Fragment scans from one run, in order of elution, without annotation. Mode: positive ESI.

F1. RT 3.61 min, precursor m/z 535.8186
strong (>30%): 89.059 133.085 177.112 188.104 527.304 527.809 535.815
medium (5-30%): 144.076 155.099 166.089 175.095 193.049 210.116 221.136 232.126 243.154 254.139 265.164 276.154 298.170 298.672 320.177 516.317 524.830 525.331 528.313 533.340 533.842

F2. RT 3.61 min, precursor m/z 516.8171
strong (>30%): 89.059 133.085 177.111 221.137
medium (5-30%): 80.054 90.062 102.065 111.072 124.080 134.088 146.091 155.098 193.048 199.124 243.153 265.163
weak (<5%): 87.043 103.040 117.091 131.069 166.089 168.104 186.118 219.121 283.170 309.190 505.292 505.795

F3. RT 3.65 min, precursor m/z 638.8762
strong (>30%): 89.059 133.085 177.110 627.887 628.390 630.364 630.868 638.874
medium (5-30%): 101.058 131.069 134.085 393.212 437.236 449.234 481.268 525.293 537.291 569.313 608.360 613.336 619.367 619.881 625.334 628.891 631.371 631.867 636.406 636.896

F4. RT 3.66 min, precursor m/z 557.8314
strong (>30%): 89.059 133.085 177.111 546.841 549.320 549.821 557.830
medium (5-30%): 131.069 144.076 166.090 188.102 210.114 221.136 232.129 243.152 254.141 276.153 298.169 538.829 547.345 547.842 550.326 550.826 555.352 555.854
weak (<5%): 103.039 217.105 309.187

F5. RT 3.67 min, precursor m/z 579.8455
strong (>30%): 89.059 133.085 177.111 571.333 571.833 579.843
medium (5-30%): 144.076 155.100 166.089 188.103 193.048 210.114 221.135 232.127 237.077 254.141 265.159 276.157 298.172 309.186 320.188 563.273 568.853 569.354 569.855 572.332 577.369 577.866

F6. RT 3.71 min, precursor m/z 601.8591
strong (>30%): 89.059 133.085 177.110 593.346 601.860
medium (5-30%): 102.067 124.081 144.076 166.090 175.096 188.101 199.126 210.118 221.137 232.127 254.141 265.162 276.157 298.167 309.185 582.362 590.873 591.368 593.849 594.345 594.850 599.378 599.883

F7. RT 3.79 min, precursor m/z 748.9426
strong (>30%): 89.059 133.085 177.110 737.953 740.430 746.465 746.967 748.942
medium (5-30%): 87.042 131.069 134.087 145.083 221.139 265.164 309.185 481.256 525.286 569.320 614.341 657.360 669.375 701.410 713.392 738.455 738.967 740.937 741.433 741.941

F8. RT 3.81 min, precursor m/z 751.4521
strong (>30%): 89.059 133.085 177.111 748.943 749.445
medium (5-30%): 87.042 131.070 134.089 145.086 175.100 180.097 219.120 221.135 309.194 371.234 409.239 415.255 481.257 525.284 547.339 569.313 613.340 729.944 740.433 740.935 741.426 748.413 749.949

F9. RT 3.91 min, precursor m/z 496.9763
strong (>30%): 89.059 124.080 133.084 177.111
medium (5-30%): 80.054 87.042 102.066 113.058 134.090 144.077 146.093 155.098 166.089 175.095 178.112 188.103 199.125 210.113 221.137 243.151
weak (<5%): 232.128 254.137 265.170 283.170 309.188 353.219 414.334 437.232

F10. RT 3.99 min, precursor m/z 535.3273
strong (>30%): 89.059 124.080 133.085 155.098 177.111 199.125
medium (5-30%): 80.054 87.041 90.062 102.066 117.089 134.088 146.094 166.089 168.106 175.095 190.121 221.139 243.152 254.145 265.167
weak (<5%): 111.070 144.077 178.115 188.102 210.111 222.139 483.364

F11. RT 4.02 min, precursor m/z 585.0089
strong (>30%): 89.058 133.085 177.111 221.138
medium (5-30%): 80.053 102.066 124.080 131.068 134.086 144.076 146.094 155.098 166.090 168.105 188.102 199.124 210.116 232.131 243.149 254.141 265.162 276.159 298.167 577.679 579.334 579.662 583.352 585.009

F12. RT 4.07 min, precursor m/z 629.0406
strong (>30%): 89.058 133.085 177.111 221.138
medium (5-30%): 80.055 102.066 117.089 124.082 144.075 146.089 155.097 166.088 168.108 188.101 199.125 232.129 243.152 265.167 276.156 293.186 303.167 309.176 353.198 621.704 622.380 623.364 623.694 627.376

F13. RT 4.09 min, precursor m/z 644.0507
strong (>30%): 89.058 133.086 177.111 644.042
medium (5-30%): 80.055 87.042 102.069 117.090 124.079 134.085 144.076 146.092 155.099 166.090 188.102 199.125 210.116 221.136 232.128 243.149 265.160 353.219 636.397 636.729 637.052 638.361 642.060 642.399

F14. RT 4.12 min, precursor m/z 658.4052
strong (>30%): 89.059 133.085 177.112
medium (5-30%): 80.055 87.041 102.067 113.059 124.079 131.068 144.077 146.094 155.098 166.091 175.095 199.124 210.116 221.138 232.123 243.151 254.139 265.167 287.183 309.192 391.751 462.863 651.400 652.709 653.041

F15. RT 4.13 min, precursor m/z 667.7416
strong (>30%): 89.059 133.084 177.110 221.138
medium (5-30%): 80.055 87.042 102.068 117.090 124.080 144.077 146.091 155.099 180.103 188.102 199.133 215.131 232.129 243.152 257.812 292.846 309.193 364.207 387.211 397.233 657.366 657.643 664.443 665.737

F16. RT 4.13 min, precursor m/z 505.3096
strong (>30%): 80.054 89.059 124.080 133.085 146.093 177.111 188.098 345.151
medium (5-30%): 87.042 102.067 135.052 144.073 155.099 166.088 180.097 190.118 199.127 207.050 210.112 221.139 243.152 254.147 261.116 347.154 376.123 437.240 502.255 503.273

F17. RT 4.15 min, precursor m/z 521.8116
strong (>30%): 89.059 133.084 177.111 221.133 519.379
medium (5-30%): 80.055 87.042 102.066 111.072 117.092 124.079 130.084 144.075 147.115 155.096 166.093 187.150 188.105 199.129 210.117 232.134 243.147 267.169 298.169 327.203 337.255 350.064 457.113

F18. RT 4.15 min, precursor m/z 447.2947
strong (>30%): 447.292
medium (5-30%): 131.082 133.082 166.085 180.102 201.083 234.948 247.139 359.170 430.277 430.333 445.119
weak (<5%): 107.052 118.084 173.055 227.052 252.142 258.147 281.170 295.119 297.133 305.178 329.056 384.130 389.794 412.233 422.229 431.326

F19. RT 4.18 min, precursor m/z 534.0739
strong (>30%): 80.055 89.058 102.065 133.085 177.113 199.124 221.136
medium (5-30%): 117.092 123.074 146.098 152.059 155.100 166.088 168.107 174.071 188.101 210.110 212.132 232.132 240.119 243.146 265.147 265.188 265.811 269.122 274.181 295.165 367.129

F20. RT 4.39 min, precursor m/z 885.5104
strong (>30%): 883.499 885.508
medium (5-30%): 138.079 183.024 232.095 290.906 293.193 329.150 343.167 345.162 465.258 478.982 545.774 580.193 626.290 635.338 649.701 658.625 684.239 694.250 714.914 759.414 760.429 761.420 874.457 881.500 882.449 883.414

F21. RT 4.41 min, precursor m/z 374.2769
strong (>30%): 247.167 355.263 374.275
medium (5-30%): 121.103 133.099 135.117 145.100 175.142 185.137 193.168 199.143 203.144 211.145 213.166 221.153 222.154 231.174 241.157 259.167 337.249 356.262 357.263
weak (<5%): 105.067 147.120 193.114 245.155 246.151 295.240

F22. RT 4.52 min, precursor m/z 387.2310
strong (>30%): 335.234 353.247 371.258 387.237
medium (5-30%): 131.084 159.116 169.096 177.125 183.114 195.143 198.139 199.151 211.147 217.107 223.146 225.163 227.141 230.066 243.137 253.209 261.158 271.164 285.181 293.232 297.179 307.241 354.254 372.261

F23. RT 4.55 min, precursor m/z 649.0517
strong (>30%): 89.058 102.068 124.081 133.084 146.092 155.097 177.110 221.135
medium (5-30%): 113.058 166.081 168.105 190.117 199.127 206.777 208.138 212.131 236.067 243.147 258.158 301.126 307.938 331.167 353.213 357.160 396.127 447.279 516.793 546.026

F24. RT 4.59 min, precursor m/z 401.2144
strong (>30%): 401.214
medium (5-30%): 86.094 87.080 90.946 95.084 107.085 115.957 117.963 122.058 139.100 157.099 174.984 192.069 195.031 199.111 231.079 237.156 239.001 239.172 275.154 287.948 298.169 327.115 336.162 336.986 376.703 383.263 383.295

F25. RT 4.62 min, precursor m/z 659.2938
strong (>30%): 659.293
medium (5-30%): 87.044 132.165 133.084 133.105 163.071 177.118 199.125 210.109 235.789 266.073 268.074 280.089 291.193 324.056 331.141 355.259 443.018 445.166 544.194 555.278 561.735 572.266 596.269 622.216 641.331 642.253 657.330

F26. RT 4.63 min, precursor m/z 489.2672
strong (>30%): 489.266
medium (5-30%): 261.124 319.135
weak (<5%): 80.055 136.932 165.094 178.113 210.124 213.146 245.085 257.003 271.147 287.102 287.198 298.157 320.130 321.165 337.209 425.338 431.252 431.284 442.690 447.434 468.141 471.242 471.284 474.319 487.238

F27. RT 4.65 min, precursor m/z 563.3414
strong (>30%): 563.341
medium (5-30%): 393.210 561.350
weak (<5%): 89.057 168.104 198.155 199.069 199.086 206.137 225.003 239.160 243.054 250.822 272.137 293.165 300.163 314.856 357.066 394.229 403.079 425.693 432.217 441.277 523.840 550.326 560.207 561.391 561.590

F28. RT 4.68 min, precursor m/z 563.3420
strong (>30%): 563.340
medium (5-30%): 393.169 393.205
weak (<5%): 95.081 116.071 133.079 147.116 168.077 170.931 177.104 188.033 214.999 222.106 250.080 294.932 305.011 306.075 343.183 365.702 397.146 405.129 407.012 414.193 431.246 433.153 463.247 551.756 559.556

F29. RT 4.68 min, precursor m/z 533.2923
strong (>30%): 533.295
medium (5-30%): 86.052 89.057 93.070 133.086 139.005 149.022 157.096 159.145 180.103 181.049 193.046 194.051 221.104 275.098 303.268 305.146 316.115 342.190 363.163 372.130 426.190 435.255 468.174 475.295 515.293 516.333 526.235

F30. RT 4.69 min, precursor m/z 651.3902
strong (>30%): 651.390
medium (5-30%): 232.127 481.263
weak (<5%): 89.057 133.061 133.081 180.071 202.150 207.071 211.037 221.113 229.138 277.192 300.847 303.110 311.187 324.184 339.173 356.984 410.201 502.296 538.226 557.355 592.296 596.044 597.337 648.285 649.305

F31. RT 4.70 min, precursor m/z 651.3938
strong (>30%): 651.396
medium (5-30%): 133.086 221.136 266.133 481.267 482.268
weak (<5%): 100.937 126.051 146.096 153.123 200.110 223.144 237.215 243.114 247.205 319.840 347.152 351.136 431.056 432.010 445.229 458.291 471.201 525.279 550.299 554.821 614.009 648.361

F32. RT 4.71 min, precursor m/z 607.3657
strong (>30%): 607.369
medium (5-30%): 140.069 177.103 190.120 203.132 221.146 229.180 235.101 243.148 266.170 275.013 286.136 307.688 349.182 375.180 377.298 437.223 461.154 494.284 514.202 537.373 540.425 541.016 557.737 569.398 591.327 601.909 605.200

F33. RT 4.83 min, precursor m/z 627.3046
strong (>30%): 345.181 470.270 595.349 624.031 625.037
medium (5-30%): 121.106 124.078 171.949 183.139 184.131 232.940 272.146 343.163 344.170 362.403 393.995 407.096 421.250 441.160 447.229 532.179 536.187 548.172 593.338 597.350 604.252 615.340 625.285

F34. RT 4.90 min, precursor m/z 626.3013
strong (>30%): 623.032
medium (5-30%): 331.953 344.169 470.268 541.007 593.331 595.346 622.029 624.032
weak (<5%): 210.917 245.937 250.907 254.921 271.134 274.933 296.129 329.963 332.950 345.176 346.183 347.076 357.282 382.196 393.962 394.974 414.992 416.970 495.722

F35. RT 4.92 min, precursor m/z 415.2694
strong (>30%): 413.260 415.270
medium (5-30%): 119.084 121.106 122.064 126.014 130.062 147.120 176.147 201.052 213.018 215.183 225.126 225.167 229.189 241.191 248.136 267.049 267.932 285.126 318.129 327.107 327.188 339.005 339.273 362.313 388.285 389.218

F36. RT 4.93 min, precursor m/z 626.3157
strong (>30%): 623.032
medium (5-30%): 245.939 345.174 407.096 470.263 472.284 536.183 541.011 595.348 596.357 622.035 624.036
weak (<5%): 133.086 164.954 187.973 204.968 243.940 274.927 281.172 287.950 331.947 344.175 367.077 413.981 425.109 457.002 477.003 532.179

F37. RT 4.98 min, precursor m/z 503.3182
strong (>30%): 503.318
medium (5-30%): 81.070 95.079 117.087 145.102 157.091 166.091 175.046 177.128 191.038 195.136 222.969 234.961 277.069 295.038 305.159 359.080 380.153 409.204 429.234 433.258 447.237 454.258 465.256 484.163 500.346 501.303 501.407

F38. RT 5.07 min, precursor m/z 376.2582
strong (>30%): 376.258
medium (5-30%): 83.082 85.061 110.107 125.070 135.120 167.091 171.126 195.135 219.114 243.204 258.992 277.005 280.095 292.201 293.099 293.187 302.166 303.186 315.235 356.263 357.180 357.271 358.172 358.250 358.287 360.286 374.308

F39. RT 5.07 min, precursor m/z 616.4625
strong (>30%): 89.059 117.091 175.134 212.913 229.922 233.168 245.938 252.929 254.923 266.929 274.935 285.950 287.948 290.927 351.958 393.969 413.978 540.015 599.428 616.471
medium (5-30%): 204.969 253.103 288.991 289.943 292.924 309.951 321.151 558.018

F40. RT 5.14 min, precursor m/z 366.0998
strong (>30%): 261.106 278.064 319.091 366.102
medium (5-30%): 152.125 192.040 219.055 234.016 236.010 236.107 248.102 261.014 262.037 262.096 262.113 266.050 277.045 279.102 280.065 300.033 303.058 318.078 319.372 320.097 321.198 322.098 341.129
weak (<5%): 276.035

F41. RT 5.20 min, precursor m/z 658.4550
strong (>30%): 309.259 355.262 373.270 391.283 392.290
medium (5-30%): 102.067 131.081 147.113 149.130 166.084 177.109 194.100 199.146 219.136 297.228 310.262 321.252 337.256 338.256 343.083 343.130 374.289 391.239 393.291 413.259 477.115 537.273 567.283

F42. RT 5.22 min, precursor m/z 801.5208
strong (>30%): 411.250 413.267
medium (5-30%): 355.266 373.273 391.281 412.254 414.270 799.514 801.530
weak (<5%): 124.080 273.300 309.256 337.248 372.260 374.272 389.264 390.034 390.262 392.290 406.294 407.299 408.310 409.314 413.194 414.222 415.269 431.271 561.019

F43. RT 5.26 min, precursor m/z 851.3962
strong (>30%): 437.194
medium (5-30%): 119.084 135.079 415.206 416.213 438.193 439.200
weak (<5%): 120.088 133.064 147.069 175.146 177.108 232.917 357.150 417.215 432.122 432.231 433.242 438.091 617.230 672.353 677.789 715.317 739.919 750.082 791.254 842.961 849.341

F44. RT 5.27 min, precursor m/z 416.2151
strong (>30%): 119.084
medium (5-30%): 120.088 135.079
weak (<5%): 83.049 91.052 93.068 104.045 129.052 133.064 136.083 221.153 222.193 281.138 392.131 399.319 401.348 409.154 412.207 416.212

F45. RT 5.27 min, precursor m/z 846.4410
strong (>30%): 119.085 135.079 415.209 432.237 437.192
medium (5-30%): 129.077 147.061 281.138 416.210 433.237 438.199 704.351
weak (<5%): 105.075 142.937 162.095 166.103 233.062 266.063 343.149 364.698 392.695 414.083 423.223 430.363 434.246 437.659 439.208 843.347

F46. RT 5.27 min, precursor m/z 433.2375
strong (>30%): 119.084 135.079 415.210
medium (5-30%): 91.051 107.085 120.088 136.085 281.133 405.167 416.211
weak (<5%): 129.052 133.061 170.098 194.058 240.980 258.998 369.141 387.158 395.290 396.270 396.308 406.157 412.120 416.257 417.218 417.249 423.177 428.173

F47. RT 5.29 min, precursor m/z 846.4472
strong (>30%): 119.085 415.210 437.191
medium (5-30%): 120.085 133.084 135.078 147.064 177.106 254.098 263.240 272.145 281.137 282.085 282.153 411.222 413.257 416.216 420.193 432.241 433.237 438.191 451.218 547.290 582.418 590.288 668.386 755.482 841.469

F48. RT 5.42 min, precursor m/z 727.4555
strong (>30%): 415.278
medium (5-30%): 162.131 193.161 335.172 335.216 357.281 358.285 393.292 397.272 416.287 433.295 665.303
weak (<5%): 146.061 161.143 195.138 197.064 222.136 276.118 295.218 297.248 301.197 317.200 343.156 357.147 434.297 683.337 725.339 725.764

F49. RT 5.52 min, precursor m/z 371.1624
strong (>30%): 337.250 355.259 371.163
medium (5-30%): 81.067 85.062 119.083 121.102 144.090 145.067 145.104 147.119 159.123 183.116 185.146 199.144 207.135 213.162 217.157 225.156 225.177 229.155 241.190 245.149 255.173 258.996 268.243 297.221 319.247

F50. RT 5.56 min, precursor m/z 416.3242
strong (>30%): 397.312
medium (5-30%): 83.083 119.089 120.088 131.086 147.118 159.117 171.124 172.123 173.131 199.149 229.184 239.179 249.183 255.207 278.154 287.204 303.239 305.241 357.156 396.289 398.315 399.310 414.282
weak (<5%): 113.058 220.898 353.970 358.294

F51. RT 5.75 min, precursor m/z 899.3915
strong (>30%): 899.396
medium (5-30%): 166.088 167.088 169.082 207.113 227.055 227.121 230.158 269.256 315.188 371.163 449.187 553.229 571.341 578.801 676.388 682.062 759.462 777.710 779.201 779.354 785.290 820.590 839.384 872.997 895.399 897.241 897.415

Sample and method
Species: Homo sapiens
Acquired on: maXis impact HD
Material: stool (fecal swab)
Extract: 90% ethanol-water
Method: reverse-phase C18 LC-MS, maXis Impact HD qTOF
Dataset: American Gut Phase 1 - Metabolomics
